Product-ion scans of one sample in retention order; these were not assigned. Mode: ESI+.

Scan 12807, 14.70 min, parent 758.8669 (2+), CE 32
405.8733: 14
435.9257: 12
437.9196: 16
439.9161: 39
453.9289: 13
596.8987: 46
597.8988: 12
598.8906: 100
599.8912: 40
612.8952: 12
755.8823: 15
758.8598: 28
917.8389: 16
918.8302: 13

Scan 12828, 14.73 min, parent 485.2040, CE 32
53.9088: 3
80.9477: 3
124.9374: 6
131.0507: 2
225.8257: 2
485.2034: 100

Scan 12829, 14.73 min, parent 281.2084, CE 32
57.0703: 32
69.0695: 30
80.9478: 52
81.0699: 42
83.0854: 29
84.9598: 40
109.1014: 29
123.1166: 30
165.0909: 52
180.8875: 50
208.8818: 72
226.8885: 27
238.8926: 38
281.2089: 100

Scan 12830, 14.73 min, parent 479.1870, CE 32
52.0019: 2
80.9479: 5
136.9308: 18
154.9424: 12
172.9510: 6
192.9568: 10
210.9683: 15
228.9778: 3
343.1928: 29
365.1426: 4
423.1526: 3
439.8422: 2
479.1852: 100

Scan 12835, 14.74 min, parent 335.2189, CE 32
67.0089: 4
91.0538: 9
142.8372: 4
216.8722: 5
303.1440: 10
317.2079: 5
320.9331: 4
335.2196: 100

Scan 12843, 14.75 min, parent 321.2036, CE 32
73.0021: 28
80.9481: 62
95.0855: 47
109.1008: 32
176.8500: 32
204.8745: 52
205.8786: 53
206.8895: 59
220.8703: 54
222.8832: 66
233.0730: 45
245.1495: 45
289.1775: 100
306.9412: 69

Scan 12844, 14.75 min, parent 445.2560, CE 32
80.9479: 9
189.0140: 5
301.1399: 8
333.1301: 14
435.8714: 4
445.2528: 100

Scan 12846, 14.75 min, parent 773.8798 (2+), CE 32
405.8752: 13
439.9138: 41
453.9263: 12
584.9075: 20
596.8986: 17
598.8907: 100
599.8906: 28
612.8920: 14
743.8948: 12
757.8685: 36
758.8638: 18
771.8579: 13
916.8345: 35
917.8380: 15

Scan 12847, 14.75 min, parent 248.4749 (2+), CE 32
80.9484: 32
99.0810: 55
152.9476: 21
156.8900: 24
159.0662: 37
163.0403: 26
170.9579: 38
184.8864: 37
188.9671: 63
202.8964: 97
202.9835: 55
220.9056: 100
220.9936: 23
227.4522: 23

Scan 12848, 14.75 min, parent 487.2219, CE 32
80.9471: 5
136.9311: 16
143.1270: 3
154.9422: 10
172.8709: 3
176.9918: 13
192.9567: 13
210.9695: 19
228.9786: 6
319.1939: 14
337.2065: 6
455.1854: 46
473.1978: 69
487.2207: 100

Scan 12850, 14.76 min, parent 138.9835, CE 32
51.0623: 94
59.1209: 100
65.0824: 84

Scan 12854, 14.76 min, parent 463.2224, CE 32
80.9473: 1
161.0023: 1
176.9928: 18
463.2216: 100

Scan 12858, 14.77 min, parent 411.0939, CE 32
411.0939: 100

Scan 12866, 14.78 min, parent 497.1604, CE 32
104.1071: 69
140.9830: 25
184.0733: 91
228.9401: 100
243.9264: 27
245.0835: 24
279.9640: 25
293.9785: 34
306.9876: 47
315.1638: 20
321.0027: 46
347.0205: 45
454.8896: 28
479.1924: 20

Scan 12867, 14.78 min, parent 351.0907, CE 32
201.8664: 13
202.8741: 52
203.8797: 8
218.8686: 61
220.8848: 51
230.8659: 8
274.9802: 15
286.9338: 9
304.9431: 56
319.2183: 12
322.9576: 63
336.9394: 8
340.9628: 9
351.0916: 100

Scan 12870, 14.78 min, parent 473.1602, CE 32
153.0211: 12
167.0385: 15
179.0381: 12
181.0519: 15
193.0526: 14
228.9407: 51
235.0992: 11
291.1617: 19
293.9801: 18
306.9890: 18
321.0039: 18
335.0174: 14
427.0560: 17
473.1597: 100

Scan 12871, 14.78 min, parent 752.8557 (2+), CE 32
291.8035: 12
297.8168: 12
397.8978: 12
435.9196: 15
439.9167: 67
440.9100: 12
453.9271: 13
552.8408: 11
584.8840: 16
598.8909: 100
599.8965: 35
711.8362: 11
757.8676: 11
874.7702: 11

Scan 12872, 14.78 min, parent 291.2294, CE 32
102.9484: 10
176.0818: 18
190.8763: 10
201.8675: 9
202.8731: 15
208.8835: 18
218.8686: 62
219.8746: 11
220.8844: 26
249.1858: 25
259.1139: 15
262.8210: 9
263.8255: 8
291.2258: 100

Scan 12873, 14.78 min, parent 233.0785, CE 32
84.9597: 23
99.0805: 11
100.9911: 8
155.0382: 29
171.0065: 5
173.0487: 81
183.0325: 7
187.0016: 5
189.0168: 9
191.0597: 13
201.0446: 100
205.0107: 11
219.0280: 21
219.0609: 9

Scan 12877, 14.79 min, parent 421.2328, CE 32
66.9099: 5
80.9478: 5
146.9830: 22
203.0449: 5
240.1973: 6
321.1439: 24
421.2270: 100

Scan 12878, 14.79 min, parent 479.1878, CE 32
70.9733: 2
80.9479: 2
136.9315: 19
154.9418: 12
172.9525: 5
174.9451: 2
192.9575: 12
210.9677: 15
228.9782: 4
302.8233: 2
341.1773: 2
343.1930: 30
423.1679: 3
479.1850: 100

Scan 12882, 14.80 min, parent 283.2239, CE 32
55.0546: 45
57.0704: 72
69.0703: 59
81.0701: 77
84.9599: 100
89.0594: 49
95.0862: 89
97.1015: 55
107.0861: 47
109.1014: 52
135.1165: 59
237.8748: 45
255.8781: 46
269.8922: 53

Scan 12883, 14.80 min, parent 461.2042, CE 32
80.9471: 1
124.9373: 4
180.9633: 1
392.0177: 1
461.2035: 100

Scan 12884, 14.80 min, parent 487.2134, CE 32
136.9312: 24
154.9418: 18
172.9528: 5
176.9927: 5
192.9578: 18
210.9676: 23
228.9788: 7
319.1951: 21
337.2073: 6
399.1606: 3
455.1874: 75
473.1972: 100
487.2167: 39

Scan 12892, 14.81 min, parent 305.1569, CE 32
51.9405: 8
67.9352: 14
201.8656: 12
202.8731: 38
203.8797: 11
218.8687: 50
219.8748: 16
220.8840: 65
230.8696: 6
234.8989: 12
242.9065: 7
276.8554: 8
290.9652: 19
305.1592: 100

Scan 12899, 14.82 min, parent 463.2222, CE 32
80.9480: 1
117.1325: 1
176.9925: 17
279.0431: 1
463.2208: 100

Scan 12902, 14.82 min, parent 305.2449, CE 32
51.9404: 11
67.9351: 22
201.8648: 27
202.8732: 66
203.8791: 25
218.8681: 80
219.8754: 24
220.8837: 100
221.8843: 10
234.8990: 14
242.9075: 12
276.8545: 13
290.9608: 22
305.2435: 89

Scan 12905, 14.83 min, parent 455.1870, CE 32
75.8855: 3
127.0600: 3
136.9314: 58
154.9419: 34
172.9514: 15
192.9583: 29
210.9678: 42
228.9793: 16
319.1949: 37
337.2023: 11
399.1547: 5
411.8646: 3
455.1853: 100

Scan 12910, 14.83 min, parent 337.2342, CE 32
190.8724: 10
201.8655: 14
202.8747: 38
208.8848: 11
218.8677: 61
219.8726: 11
220.8829: 38
230.8646: 12
258.8627: 15
290.9678: 25
308.8977: 12
308.9806: 24
322.9228: 9
337.2353: 100

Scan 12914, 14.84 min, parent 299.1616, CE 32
84.9600: 25
95.0869: 24
215.7612: 22
253.1963: 38
253.8661: 20
254.8615: 26
255.8612: 46
257.9496: 25
267.0229: 20
270.8173: 33
283.0498: 27
285.0259: 49
290.3394: 24
299.1587: 100

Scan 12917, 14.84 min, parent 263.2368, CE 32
67.0544: 43
81.0700: 79
93.0700: 18
95.0855: 100
109.1012: 66
121.1008: 24
123.1166: 36
133.1010: 21
137.1326: 23
147.1171: 22
149.1328: 23
151.1488: 34
161.1322: 19
245.2264: 65

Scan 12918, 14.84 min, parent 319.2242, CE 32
51.9404: 9
84.9372: 15
102.9486: 9
201.8653: 14
202.8734: 57
203.8789: 18
216.8882: 11
218.8678: 59
219.8752: 20
220.8837: 92
234.9017: 11
301.2164: 9
304.9377: 21
319.2277: 100

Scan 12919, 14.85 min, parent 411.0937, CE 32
56.0668: 1
80.9484: 2
411.0932: 100

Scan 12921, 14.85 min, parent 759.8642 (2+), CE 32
397.9045: 8
405.8719: 11
435.9228: 9
437.9182: 8
439.9155: 31
453.9291: 10
584.9062: 8
596.8971: 17
597.9025: 8
598.8907: 100
599.8917: 31
612.8919: 8
757.8657: 24
920.8307: 12

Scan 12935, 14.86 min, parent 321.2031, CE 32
80.9477: 32
155.0103: 39
201.9928: 31
204.8721: 49
206.8886: 68
220.8705: 35
222.8820: 100
258.2403: 33
289.1760: 70
306.9409: 79
318.8935: 34

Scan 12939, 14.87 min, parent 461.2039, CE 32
51.2414: 3
51.2474: 1
115.2906: 1
124.9377: 4
180.9639: 1
461.2034: 100

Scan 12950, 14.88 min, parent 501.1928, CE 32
80.9482: 10
136.9316: 22
154.9420: 15
192.9582: 15
210.9695: 22
302.7697: 7
319.1947: 18
455.1855: 68
473.1997: 100

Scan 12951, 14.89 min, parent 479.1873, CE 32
136.9332: 21
154.9439: 11
172.9548: 7
192.9591: 10
210.9710: 19
228.9801: 6
250.7860: 4
290.7412: 5
302.7918: 5
343.1942: 26
365.1513: 6
479.1817: 100

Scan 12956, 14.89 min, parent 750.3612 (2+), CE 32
113.9561: 21
439.9127: 49
596.8945: 39
598.8904: 100

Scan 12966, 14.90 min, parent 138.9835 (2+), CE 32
54.2739: 97
71.0384: 100
243.7378: 92

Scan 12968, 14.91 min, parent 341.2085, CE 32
56.9655: 2
57.0345: 2
302.7976: 3
309.1719: 4
341.2063: 100

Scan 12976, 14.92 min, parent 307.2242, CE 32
80.9478: 57
84.9601: 51
102.9486: 28
202.8748: 87
203.8743: 44
204.8728: 50
218.8705: 46
220.8812: 100
221.8780: 31
222.8828: 76
242.9022: 31
278.8502: 74
289.2189: 27
302.7975: 33

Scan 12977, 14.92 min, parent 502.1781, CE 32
55.9349: 33
80.9475: 30
136.9321: 17
150.9294: 18
226.9409: 29
288.1578: 17
377.0620: 16
456.1882: 22
470.1581: 100
474.2042: 51
488.1770: 21

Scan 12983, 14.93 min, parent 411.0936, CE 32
80.9478: 4
302.7769: 2
317.1056: 2
411.0934: 100

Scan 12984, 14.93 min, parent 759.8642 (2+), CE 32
397.9063: 8
405.8734: 13
435.9200: 10
439.9156: 29
453.9253: 11
584.9011: 7
596.8977: 17
597.9057: 8
598.8909: 100
599.8911: 30
600.8855: 8
612.8963: 7
757.8642: 22
920.8474: 11

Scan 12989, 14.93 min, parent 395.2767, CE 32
80.9478: 1
395.2773: 100

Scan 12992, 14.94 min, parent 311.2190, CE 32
57.0702: 3
69.0703: 2
71.0853: 4
80.9473: 3
81.0691: 3
82.9448: 2
84.9586: 2
91.0571: 2
184.1193: 2
218.8670: 2
225.0440: 3
241.0376: 1
283.0257: 2
311.2173: 100

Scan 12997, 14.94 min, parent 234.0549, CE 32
55.9351: 12
72.9372: 16
80.9477: 13
84.9600: 16
90.9489: 12
99.0442: 10
102.9478: 14
145.0493: 100
158.9741: 12
172.9891: 12
174.0517: 27
201.0443: 11
202.0468: 44
219.9701: 11

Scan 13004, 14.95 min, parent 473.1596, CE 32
153.0212: 16
157.0159: 15
167.0374: 24
179.0369: 17
193.0529: 18
219.0675: 13
228.9393: 45
289.1438: 15
291.1608: 18
293.9810: 17
306.9887: 14
321.0034: 22
335.0182: 13
473.1594: 100

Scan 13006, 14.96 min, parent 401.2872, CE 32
80.9478: 1
302.7803: 1
354.1953: 1
401.2878: 100

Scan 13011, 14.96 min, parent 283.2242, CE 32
57.0703: 6
69.0699: 6
71.0854: 7
80.9483: 5
81.0702: 9
83.0857: 6
84.9598: 10
93.0697: 5
95.0855: 8
109.1015: 9
121.1012: 5
251.1783: 6
265.2531: 5
283.2237: 100

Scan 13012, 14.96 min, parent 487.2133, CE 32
80.9479: 6
136.9312: 25
154.9418: 16
172.9522: 6
192.9565: 12
210.9687: 21
228.9783: 5
319.1919: 20
337.2054: 5
453.8730: 4
455.1873: 68
473.0559: 6
473.1978: 100
487.2188: 11

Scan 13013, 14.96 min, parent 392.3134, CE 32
80.9477: 4
149.0243: 7
149.0601: 7
150.0272: 5
250.1796: 6
264.1944: 9
266.9838: 3
270.2806: 5
392.3143: 100

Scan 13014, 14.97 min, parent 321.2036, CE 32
80.9472: 40
94.0854: 40
204.8730: 44
206.8886: 63
220.8687: 46
222.8804: 100
277.0957: 54
289.1794: 82
306.9392: 84

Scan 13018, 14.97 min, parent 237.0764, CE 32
73.0463: 17
99.0802: 25
100.0749: 12
107.0513: 11
149.0590: 11
179.9173: 11
179.9652: 9
194.9387: 11
195.9125: 15
197.9273: 21
205.9908: 25
208.0693: 21
224.0635: 100
224.9590: 16

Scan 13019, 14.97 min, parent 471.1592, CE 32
80.9475: 7
110.1080: 5
170.9135: 13
188.9230: 10
208.9291: 13
210.0127: 5
226.9397: 18
331.1357: 5
335.1654: 11
415.1346: 6
467.1308: 6
469.1431: 8
471.1547: 100

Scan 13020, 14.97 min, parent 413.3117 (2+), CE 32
69.1128: 9
80.9476: 14
86.0960: 17
91.0539: 30
146.1500: 9
162.9476: 9
171.0035: 16
189.0161: 30
264.2699: 14
296.3551: 9
301.1403: 100
404.3050: 40
404.8083: 24
409.9354: 10

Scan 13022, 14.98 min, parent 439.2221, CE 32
80.9480: 1
176.9923: 17
184.0734: 3
294.1656: 1
376.9323: 1
394.9172: 1
439.2216: 100

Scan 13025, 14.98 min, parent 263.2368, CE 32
67.0543: 38
81.0700: 82
84.9596: 36
95.0856: 100
109.1014: 81
121.1009: 32
123.1167: 48
133.1013: 27
151.1478: 33
174.9000: 28
208.8831: 36
216.9263: 30
245.2281: 60
248.9057: 29

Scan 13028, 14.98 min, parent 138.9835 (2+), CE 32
54.8114: 100
233.7442: 94

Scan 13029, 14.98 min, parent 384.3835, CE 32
57.0703: 4
69.0454: 3
71.0859: 2
72.0811: 6
80.9481: 7
100.1122: 52
118.1228: 10
140.8291: 2
197.1754: 2
311.2946: 55
366.1822: 13
384.3875: 100

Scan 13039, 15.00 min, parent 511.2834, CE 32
80.9476: 5
142.9387: 100
142.9642: 4
302.7928: 4
511.2845: 6

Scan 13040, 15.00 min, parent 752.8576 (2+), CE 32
242.5660: 10
397.9060: 10
405.8796: 16
435.9145: 9
437.9258: 11
439.9153: 66
552.8613: 10
556.8638: 9
584.9036: 12
596.9014: 19
598.8882: 100
599.8977: 30
711.8137: 9
757.8671: 8

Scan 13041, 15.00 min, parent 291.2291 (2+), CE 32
84.9376: 18
84.9600: 17
176.0800: 35
201.8651: 19
202.8743: 22
208.8845: 34
218.8669: 100
219.8728: 25
220.8820: 43
249.1864: 61
259.1186: 24
262.8262: 20
263.8257: 16
276.9447: 23

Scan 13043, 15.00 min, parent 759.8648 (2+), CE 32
291.8060: 7
397.9033: 6
405.8742: 10
435.9196: 10
437.9224: 7
439.9153: 31
453.9293: 11
584.9021: 9
596.8972: 16
597.8976: 8
598.8912: 100
599.8922: 31
757.8661: 22
920.8334: 10

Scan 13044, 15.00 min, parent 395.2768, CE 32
272.0410: 100

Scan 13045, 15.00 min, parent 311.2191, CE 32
57.0698: 2
69.0700: 2
71.0855: 2
80.9481: 2
81.0701: 2
83.0861: 2
84.9594: 2
95.0857: 3
97.1011: 2
121.1015: 2
208.8840: 2
218.8659: 2
225.0433: 3
311.2160: 100

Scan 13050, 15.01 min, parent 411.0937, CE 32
80.9477: 3
84.0748: 2
225.8184: 2
397.1691: 2
411.0941: 100

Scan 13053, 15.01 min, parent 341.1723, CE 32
309.2029: 1
341.1718: 100

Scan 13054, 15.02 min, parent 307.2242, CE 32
80.9478: 13
84.9594: 9
202.8731: 16
204.8738: 9
206.8869: 8
218.8697: 16
220.8791: 22
221.8782: 7
222.8816: 12
234.8907: 6
260.8416: 8
260.8972: 6
278.8539: 14
307.2285: 100

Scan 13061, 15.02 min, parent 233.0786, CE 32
84.9595: 21
99.0810: 11
100.9912: 12
155.0382: 29
172.9423: 7
173.0487: 84
183.0325: 8
189.0140: 8
191.0596: 15
201.0449: 100
205.0099: 13
219.0265: 21
219.0596: 7
233.0748: 14

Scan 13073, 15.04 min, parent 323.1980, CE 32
72.9372: 30
80.9476: 13
84.9372: 20
190.8728: 47
191.8770: 13
206.8689: 32
208.8833: 100
218.8669: 38
220.8835: 28
224.8757: 14
248.8761: 13
290.9200: 14
308.9339: 79
323.1956: 63

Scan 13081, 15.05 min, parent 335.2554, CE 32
80.9470: 17
91.0542: 29
216.8710: 21
302.7924: 24
303.1404: 36
303.2178: 26
320.1706: 39
335.2601: 100

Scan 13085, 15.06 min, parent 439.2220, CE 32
80.9477: 2
86.0966: 2
176.9922: 14
184.0745: 8
279.2820: 1
294.1524: 2
297.8148: 1
414.2951: 3
439.2217: 100

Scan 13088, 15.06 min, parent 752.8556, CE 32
80.9476: 56
302.7965: 65
439.9119: 100
453.9257: 44
598.8872: 81

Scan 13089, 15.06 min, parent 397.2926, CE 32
56.9651: 1
80.9472: 1
231.9842: 1
239.0371: 2
257.0480: 6
275.0598: 2
313.1100: 3
331.1198: 2
341.1057: 2
365.2261: 1
369.1733: 2
387.1825: 2
397.2923: 100

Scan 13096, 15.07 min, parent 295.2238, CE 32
54.9378: 35
72.9372: 29
190.8721: 38
195.8755: 36
208.8828: 68
213.8854: 29
226.8943: 43
236.8793: 76
248.9062: 41
250.8951: 77
254.8902: 38
266.8235: 100
268.9048: 49
281.9093: 37

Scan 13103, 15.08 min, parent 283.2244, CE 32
57.0703: 10
67.0546: 6
69.0703: 7
71.0850: 6
81.0700: 10
83.0857: 9
84.9599: 10
95.0858: 15
109.1013: 10
121.1014: 7
135.1169: 8
149.1323: 7
265.2582: 6
283.2233: 100

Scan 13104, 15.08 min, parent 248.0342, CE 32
99.0447: 48
99.0810: 91
102.9480: 60
107.0862: 38
121.1023: 65
135.1178: 67
159.0663: 100
185.9112: 38
185.9945: 48
202.8972: 51
215.9410: 57
216.0197: 90
220.9045: 47
233.9501: 38

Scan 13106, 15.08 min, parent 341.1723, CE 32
80.9477: 4
151.0336: 3
341.1683: 100

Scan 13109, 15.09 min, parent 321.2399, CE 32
80.9489: 43
82.9449: 44
204.8749: 55
206.8876: 54
218.8888: 36
221.8788: 36
222.8845: 85
289.1767: 100
303.2291: 70
306.9417: 77

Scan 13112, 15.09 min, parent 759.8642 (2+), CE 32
405.8752: 11
435.9222: 10
437.9202: 6
439.9153: 25
453.9310: 10
538.8690: 5
584.9014: 7
596.8987: 16
597.9020: 9
598.8913: 100
599.8925: 29
600.8884: 7
757.8686: 20
920.8387: 9

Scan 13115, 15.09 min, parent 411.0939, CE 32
80.9479: 6
90.0468: 2
411.0931: 100

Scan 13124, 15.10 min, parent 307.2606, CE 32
80.9472: 43
84.9380: 28
84.9600: 24
133.9612: 30
171.8744: 23
202.8700: 72
203.8713: 34
204.8710: 34
206.8864: 30
218.8694: 32
220.8785: 100
222.8805: 40
260.8361: 26
278.8532: 42

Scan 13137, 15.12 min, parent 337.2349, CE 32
189.0075: 18
202.8727: 40
203.8798: 11
208.8843: 12
218.8677: 65
219.8729: 15
220.8846: 40
221.8825: 10
258.8626: 10
290.9641: 32
308.9028: 16
308.9823: 29
319.1962: 23
337.2365: 100

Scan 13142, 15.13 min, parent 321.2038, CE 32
116.9843: 23
131.0005: 26
143.0000: 17
145.0155: 26
158.9954: 38
167.0352: 13
170.9953: 20
173.0109: 45
174.9901: 53
177.0050: 27
189.0057: 40
275.1151: 95
293.1255: 100
311.1357: 14

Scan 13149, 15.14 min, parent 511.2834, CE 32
142.9388: 100
511.2788: 4

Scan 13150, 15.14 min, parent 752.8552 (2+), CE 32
302.8028: 14
377.8851: 9
435.9201: 11
439.9144: 59
440.9141: 13
552.8529: 12
584.8842: 9
596.9087: 12
598.8882: 100
599.8979: 29
600.8970: 9
711.8257: 9
757.8698: 10
814.7849: 13

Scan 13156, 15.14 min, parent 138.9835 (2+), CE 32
155.0888: 100
165.2087: 87

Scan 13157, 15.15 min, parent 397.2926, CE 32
80.9481: 3
221.9218: 1
364.7560: 1
397.2950: 100

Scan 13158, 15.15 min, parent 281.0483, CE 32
80.9493: 48
81.0698: 69
83.0855: 46
95.0860: 98
109.1017: 59
135.1179: 50
165.0919: 82
180.8878: 52
193.0492: 42
208.8833: 100
226.8937: 43
245.2268: 74
263.2356: 69
281.0484: 87

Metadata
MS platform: Thermo Q Exactive HF-X Orbitrap
Sample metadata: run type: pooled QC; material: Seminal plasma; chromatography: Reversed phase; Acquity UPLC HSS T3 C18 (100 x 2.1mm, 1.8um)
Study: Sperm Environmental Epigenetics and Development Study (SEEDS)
